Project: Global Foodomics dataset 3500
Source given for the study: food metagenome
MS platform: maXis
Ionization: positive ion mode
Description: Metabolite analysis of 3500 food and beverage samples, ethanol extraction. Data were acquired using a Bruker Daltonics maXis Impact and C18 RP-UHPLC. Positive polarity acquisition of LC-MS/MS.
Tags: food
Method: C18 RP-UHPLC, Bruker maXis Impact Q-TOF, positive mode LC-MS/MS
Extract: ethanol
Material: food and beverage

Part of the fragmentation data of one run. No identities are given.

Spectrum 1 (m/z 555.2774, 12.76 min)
strong (>30%): 311.1502 251.1273 237.1124 223.0969 209.0797 197.0807 195.1018 181.0867 137.0591 123.0430
medium (5-30%): 553.2820 295.1525 295.1154 279.1213 267.1234 253.1084 179.0686 165.0551

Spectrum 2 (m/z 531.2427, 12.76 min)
strong (>30%): 237.1104 209.0799 197.0792 193.0863 181.0851 137.0591 123.0431
medium (5-30%): 529.4531 529.4277 529.2642 311.1439 271.1164 255.1227 251.1276 223.0960 211.0965 195.1004 179.0694

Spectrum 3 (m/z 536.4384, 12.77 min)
strong (>30%): 295.1526 251.1289 237.1118 235.1322 223.0954 209.0805 197.0800 195.1019 193.0843 181.0838 157.1040 137.0589 123.0431
medium (5-30%): 444.3764 279.1202 177.0890 159.1183 145.1018

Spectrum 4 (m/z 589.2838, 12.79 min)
strong (>30%): 587.5504
medium (5-30%): 329.1585 311.1505 251.1281 237.1110 211.0961 209.0801 197.0794 195.1017 193.0850 181.0845 179.0704 165.0542 137.0582 123.0437
weak (<5%): 341.1558 327.1432 255.1214

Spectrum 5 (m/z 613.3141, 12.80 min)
strong (>30%): 323.1485 311.1467 295.1518 251.1295 237.1128 209.0797 197.0795 195.1015 193.0855 181.0854 179.0700 137.0593 123.0435
medium (5-30%): 367.1739 341.1582 327.1425 253.1077 223.0977

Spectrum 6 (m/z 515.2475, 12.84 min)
strong (>30%): 267.1217 237.1123 209.0802 197.0799 195.1001 181.0853 137.0587 123.0436
medium (5-30%): 513.2687 325.1647 311.1486 255.1222 253.1089 251.1259 223.0962 193.0874 179.0699 165.0561

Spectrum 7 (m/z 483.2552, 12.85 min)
strong (>30%): 295.1524 237.1112 223.0960 209.0791 193.0843 181.0850 179.0689 137.0595 123.0433
medium (5-30%): 481.2390 251.1275 235.1308 197.0804 195.1001 179.1067 165.0536 163.0750 121.0636

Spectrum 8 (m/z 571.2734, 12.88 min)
strong (>30%): 329.1581 325.1634 311.1469 295.1506 251.1266 237.1107 209.0807 197.0815 195.0986 193.0848 181.0853 179.0703 137.0589 123.0434
medium (5-30%): 267.1232 255.1225 253.1061 223.0948

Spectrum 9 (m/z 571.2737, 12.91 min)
strong (>30%): 295.1530 267.1220 237.1120 223.0939 209.0804 197.0803 195.0994 193.0844 181.0854 179.0706 137.0590 123.0429
medium (5-30%): 329.1563 311.1480 283.1162 253.1075 251.1278 121.0629

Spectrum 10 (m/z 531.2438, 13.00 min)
strong (>30%): 267.1199 255.1225 237.1096 209.0793 197.0813 195.1006 193.0861 181.0845 137.0588 123.0431
medium (5-30%): 529.3507 529.2651 283.1178 271.1170 251.1272 223.0952 211.0954 179.0683

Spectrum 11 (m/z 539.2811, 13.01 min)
strong (>30%): 539.2802 537.2776 295.1530 295.1171 293.1357 277.1430 251.1259 237.1118 235.1346 223.0959 209.0810 197.0796 195.1005 193.0854 181.0846 137.0589 123.0427
medium (5-30%): 179.0703

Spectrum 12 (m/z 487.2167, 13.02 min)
strong (>30%): 237.1113 209.0796 197.0800 195.1010 181.0834 179.0692 137.0590 123.0428
medium (5-30%): 357.1507 283.1146 267.1211 251.1256 251.0889 249.1091 235.1330 223.0955 193.0849 121.0636
